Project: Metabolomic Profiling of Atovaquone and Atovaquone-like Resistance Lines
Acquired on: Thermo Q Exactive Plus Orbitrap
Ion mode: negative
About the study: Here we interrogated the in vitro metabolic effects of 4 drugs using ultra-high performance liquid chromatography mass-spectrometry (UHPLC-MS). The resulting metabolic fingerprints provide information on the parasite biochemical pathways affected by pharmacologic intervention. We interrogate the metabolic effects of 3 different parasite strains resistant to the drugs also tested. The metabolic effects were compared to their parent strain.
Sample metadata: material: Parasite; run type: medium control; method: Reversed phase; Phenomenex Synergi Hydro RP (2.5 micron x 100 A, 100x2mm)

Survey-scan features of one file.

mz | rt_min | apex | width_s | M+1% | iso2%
265.036 | 13.91 | 1.3e5 | 8 | - | -
313.163 | 13.92 | 2.5e5 | 7 | 17 | -
189.094 | 13.92 | 2.1e5 | 10 | - | -
304.213 | 13.92 | 1.3e5 | 10 | - | -
115.076 | 13.92 | 1.2e5 | 22 | - | -
303.076 | 13.92 | 1.4e5 | 10 | - | -
230.176 | 13.93 | 2.1e5 | 36 | - | -
195.811 | 13.93 | 2.0e5 | 32 | - | -
213.074 | 13.93 | 1.6e5 | 10 | - | -
309.093 | 13.93 | 1.1e5 | 11 | - | -
255.121 | 13.93 | 8.5e4 | 11 | - | -
203.046 | 13.94 | 3.0e5 | 10 | 8 | 35
191.979 | 13.94 | 2.1e5 | 5 | - | -
236.106 | 13.94 | 1.8e5 | 14 | - | -
199.805 | 13.94 | 1.2e5 | 32 | - | -
333.213 | 13.94 | 8.9e4 | 11 | - | -
183.061 | 13.94 | 8.8e4 | 10 | - | -
161.045 | 13.94 | 8.4e4 | 17 | - | -
260.150 | 13.95 | 3.1e5 | 17 | 14 | -
355.260 | 13.96 | 4.4e5 | 11 | 23 | -
200.129 | 13.96 | 1.9e5 | 17 | 11 | -
242.960 | 13.96 | 1.3e5 | 8 | - | -
112.937 | 13.97 | 3.3e5 | 7 | - | -
348.167 | 13.98 | 1.1e5 | 6 | 19 | -
391.310 | 13.99 | 4.3e5 | 11 | 22 | 29
415.354 | 13.99 | 2.9e5 | 10 | 25 | -
331.216 | 13.99 | 2.7e5 | 10 | 19 | -
364.162 | 13.99 | 2.1e5 | 7 | 16 | -
246.135 | 13.99 | 8.9e4 | 45 | - | -
197.808 | 14.01 | 2.6e5 | 48 | - | -
199.061 | 14.01 | 1.3e5 | 10 | - | -
337.050 | 14.01 | 1.3e5 | 6 | - | -
154.087 | 14.02 | 1.9e5 | 28 | 12 | -
157.050 | 14.02 | 1.6e5 | 10 | - | -
327.038 | 14.02 | 1.0e5 | 38 | - | -
235.085 | 14.03 | 8.9e4 | 13 | - | -
145.049 | 14.04 | 2.0e5 | 6 | - | -
208.025 | 14.04 | 1.3e5 | 6 | - | -
136.040 | 14.05 | 1.1e5 | 7 | - | -
182.989 | 14.06 | 3.9e5 | 28 | - | -
342.973 | 14.06 | 3.0e5 | 7 | 9 | 14
184.991 | 14.06 | 2.2e5 | 5 | - | -
205.072 | 14.06 | 1.6e5 | 10 | - | -
159.066 | 14.08 | 2.8e5 | 28 | - | -
116.972 | 14.08 | 1.8e5 | 38 | - | -
218.006 | 14.08 | 1.8e5 | 89 | - | -
233.103 | 14.08 | 1.3e5 | 24 | - | -
250.121 | 14.08 | 1.2e5 | 44 | - | -
197.080 | 14.08 | 9.7e4 | 37 | - | -
265.046 | 14.08 | 8.8e4 | 6 | - | -
245.034 | 14.09 | 3.8e5 | 45 | - | -
188.982 | 14.09 | 3.4e5 | 7 | - | -
192.959 | 14.09 | 1.3e5 | 41 | - | -
170.052 | 14.09 | 1.1e5 | 41 | - | -
272.223 | 14.11 | 1.1e5 | 10 | - | -
199.098 | 14.11 | 8.1e4 | 36 | - | -
251.051 | 14.13 | 2.1e5 | 33 | - | -
185.043 | 14.13 | 1.5e5 | 37 | - | -
223.020 | 14.14 | 5.9e5 | 40 | - | -
228.124 | 14.14 | 5.7e5 | 7 | 13 | -
142.020 | 14.14 | 3.7e5 | 63 | - | -
299.006 | 14.14 | 3.5e5 | 40 | - | -
215.176 | 14.14 | 2.8e5 | 12 | 14 | -
211.098 | 14.14 | 2.3e5 | 10 | 11 | -
157.123 | 14.14 | 2.2e5 | 112 | - | -
322.216 | 14.15 | 4.1e5 | 9 | 17 | 31
112.986 | 14.15 | 1.9e5 | 50 | - | -
368.242 | 14.16 | 1.8e5 | 8 | 19 | -
155.033 | 14.16 | 1.1e5 | 38 | - | -
212.166 | 14.18 | 2.1e5 | 10 | 12 | -
127.001 | 14.19 | 4.1e5 | 41 | - | -
198.077 | 14.19 | 1.7e5 | 8 | - | -
155.002 | 14.19 | 1.7e5 | 42 | - | -
305.237 | 14.19 | 1.5e5 | 15 | 18 | -
329.281 | 14.19 | 1.4e5 | 16 | 23 | -
201.025 | 14.19 | 1.2e5 | 107 | - | -
200.093 | 14.19 | 9.2e4 | 10 | - | -
173.001 | 14.19 | 8.9e4 | 7 | - | -
159.939 | 14.19 | 8.7e4 | 34 | - | -
179.083 | 14.19 | 8.3e4 | 11 | - | -
160.040 | 14.20 | 8.8e4 | 7 | - | -
237.074 | 14.22 | 2.4e5 | 8 | 9 | -
267.008 | 14.22 | 1.4e5 | 6 | - | -
127.076 | 14.25 | 5.8e5 | 29 | 7 | -
170.119 | 14.25 | 2.9e5 | 78 | - | -
259.166 | 14.25 | 1.6e5 | 11 | - | -
195.033 | 14.27 | 1.1e5 | 7 | - | -
185.082 | 14.29 | 3.4e5 | 51 | - | -
262.121 | 14.29 | 1.8e5 | 16 | 14 | 34
217.072 | 14.32 | 2.2e5 | 9 | 11 | -
202.987 | 14.32 | 1.7e5 | 45 | - | -
188.093 | 14.32 | 1.3e5 | 10 | - | -
232.155 | 14.33 | 3.0e5 | 22 | 11 | -
228.197 | 14.33 | 2.5e5 | 16 | 16 | -
268.132 | 14.33 | 1.4e5 | 17 | - | -
187.061 | 14.34 | 1.8e5 | 14 | - | -
171.066 | 14.37 | 5.7e5 | 9 | 9 | -
377.294 | 14.38 | 1.9e5 | 18 | 23 | -
276.137 | 14.38 | 9.7e4 | 11 | - | -
280.132 | 14.40 | 4.1e5 | 20 | 15 | 34
160.935 | 14.40 | 2.9e5 | 39 | - | -
300.182 | 14.40 | 1.1e5 | 15 | - | -
136.077 | 14.41 | 3.0e5 | 13 | 10 | -
304.177 | 14.41 | 1.3e5 | 32 | - | -
233.103 | 14.41 | 1.1e5 | 18 | - | -
169.062 | 14.41 | 1.0e5 | 8 | - | -
244.111 | 14.42 | 1.8e5 | 8 | 15 | 33
284.150 | 14.42 | 8.2e4 | 8 | - | -
258.207 | 14.42 | 8.1e4 | 15 | - | -
129.056 | 14.44 | 6.1e5 | 7 | 6 | -
244.155 | 14.44 | 1.9e5 | 16 | - | -
120.045 | 14.44 | 8.6e4 | 6 | - | -
251.013 | 14.46 | 2.4e5 | 6 | 14 | -
169.087 | 14.47 | 2.5e5 | 10 | - | -
159.080 | 14.47 | 1.2e5 | 5 | - | -
368.244 | 14.48 | 1.3e5 | 6 | - | -
204.113 | 14.48 | 9.4e4 | 9 | - | -
138.020 | 14.48 | 9.4e4 | 15 | - | -
269.137 | 14.49 | 2.4e5 | 10 | - | -
317.092 | 14.49 | 5.0e5 | 8 | 14 | -
219.058 | 14.49 | 4.0e5 | 9 | 9 | -
265.127 | 14.49 | 3.9e5 | 12 | 9 | -
323.109 | 14.49 | 3.6e5 | 10 | - | -
259.136 | 14.49 | 3.4e5 | 10 | 14 | -
404.265 | 14.49 | 2.8e5 | 8 | 18 | -
202.113 | 14.49 | 2.4e5 | 13 | - | -
264.131 | 14.49 | 1.7e5 | 11 | - | -
249.112 | 14.49 | 1.7e5 | 8 | - | -
279.061 | 14.49 | 1.4e5 | 9 | - | -
158.817 | 14.49 | 1.3e5 | 7 | - | -
399.153 | 14.49 | 1.1e5 | 6 | - | -
321.219 | 14.49 | 9.7e4 | 4 | - | -
123.120 | 14.49 | 8.5e4 | 4 | - | -
199.097 | 14.49 | 8.4e4 | 6 | - | -
326.202 | 14.50 | 4.7e5 | 6 | 14 | 67
402.250 | 14.50 | 1.1e5 | 8 | 22 | -
517.269 | 14.51 | 1.6e5 | 6 | 30 | -
255.090 | 14.51 | 1.4e5 | 10 | - | -
399.095 | 14.51 | 1.0e5 | 9 | - | -
159.123 | 14.52 | 3.8e5 | 8 | 9 | -
318.229 | 14.52 | 2.6e5 | 11 | - | -
257.080 | 14.52 | 2.3e5 | 8 | - | -
523.286 | 14.52 | 2.0e5 | 6 | 29 | -
423.198 | 14.52 | 1.9e5 | 7 | - | -
204.109 | 14.52 | 1.8e5 | 10 | - | -
417.181 | 14.52 | 1.5e5 | 6 | - | -
343.099 | 14.52 | 1.0e5 | 8 | - | -
279.052 | 14.52 | 1.0e5 | 8 | - | -
535.242 | 14.52 | 9.1e4 | 7 | 36 | -
218.065 | 14.52 | 8.8e4 | 9 | - | -
159.067 | 14.53 | 1.5e5 | 4 | - | -
139.077 | 14.53 | 8.7e4 | 16 | - | -
128.035 | 14.54 | 4.6e5 | 3 | - | -
317.197 | 14.54 | 1.9e5 | 6 | 17 | -
217.125 | 14.54 | 9.2e4 | 8 | - | -
333.192 | 14.54 | 8.7e4 | 9 | - | -
239.090 | 14.55 | 4.1e5 | 9 | 7 | -
161.109 | 14.55 | 3.3e5 | 12 | - | -
183.102 | 14.55 | 2.6e5 | 9 | - | -
221.120 | 14.55 | 2.5e5 | 10 | - | -
247.116 | 14.55 | 2.4e5 | 11 | - | -
358.224 | 14.55 | 2.3e5 | 16 | 22 | -
339.179 | 14.55 | 2.2e5 | 7 | 21 | -
254.022 | 14.55 | 1.6e5 | 6 | - | -
159.121 | 14.55 | 1.4e5 | 8 | - | -
192.067 | 14.55 | 1.3e5 | 8 | - | -
285.132 | 14.55 | 1.2e5 | 8 | - | -
246.120 | 14.55 | 1.0e5 | 14 | - | -
258.139 | 14.55 | 8.3e4 | 10 | - | -
315.181 | 14.56 | 2.5e5 | 6 | - | -
337.163 | 14.56 | 1.5e5 | 6 | - | -
378.156 | 14.56 | 1.3e5 | 4 | - | -
240.028 | 14.56 | 1.2e5 | 5 | - | -
146.061 | 14.56 | 1.1e5 | 6 | - | -
159.129 | 14.56 | 8.8e4 | 8 | - | -
219.124 | 14.56 | 8.6e4 | 30 | - | -
159.078 | 14.56 | 8.2e4 | 15 | - | -
446.349 | 14.57 | 2.0e5 | 8 | - | -
144.046 | 14.57 | 8.7e4 | 7 | - | -
159.127 | 14.58 | 8.6e4 | 4 | - | -
237.074 | 14.60 | 1.6e5 | 8 | - | -
231.087 | 14.60 | 1.3e5 | 8 | - | -
322.215 | 14.61 | 3.0e5 | 9 | 17 | 30
203.046 | 14.61 | 2.8e5 | 7 | - | -
313.183 | 14.61 | 2.1e5 | 8 | - | -
189.094 | 14.61 | 1.5e5 | 9 | - | -
303.076 | 14.61 | 1.2e5 | 10 | - | -
186.077 | 14.62 | 9.5e4 | 23 | - | -
344.208 | 14.62 | 8.9e4 | 10 | - | -
291.181 | 14.63 | 3.2e5 | 6 | 19 | -
313.163 | 14.63 | 2.1e5 | 5 | - | -
181.064 | 14.63 | 1.7e5 | 9 | - | -
251.111 | 14.63 | 1.6e5 | 12 | - | -
213.074 | 14.63 | 1.5e5 | 8 | - | -
309.093 | 14.63 | 1.3e5 | 9 | - | -
205.043 | 14.63 | 9.2e4 | 6 | - | -
432.333 | 14.63 | 8.3e4 | 5 | - | -
159.124 | 14.64 | 1.2e5 | 2 | - | -
191.092 | 14.66 | 1.2e5 | 58 | - | -
116.072 | 14.67 | 8.2e4 | 14 | - | -
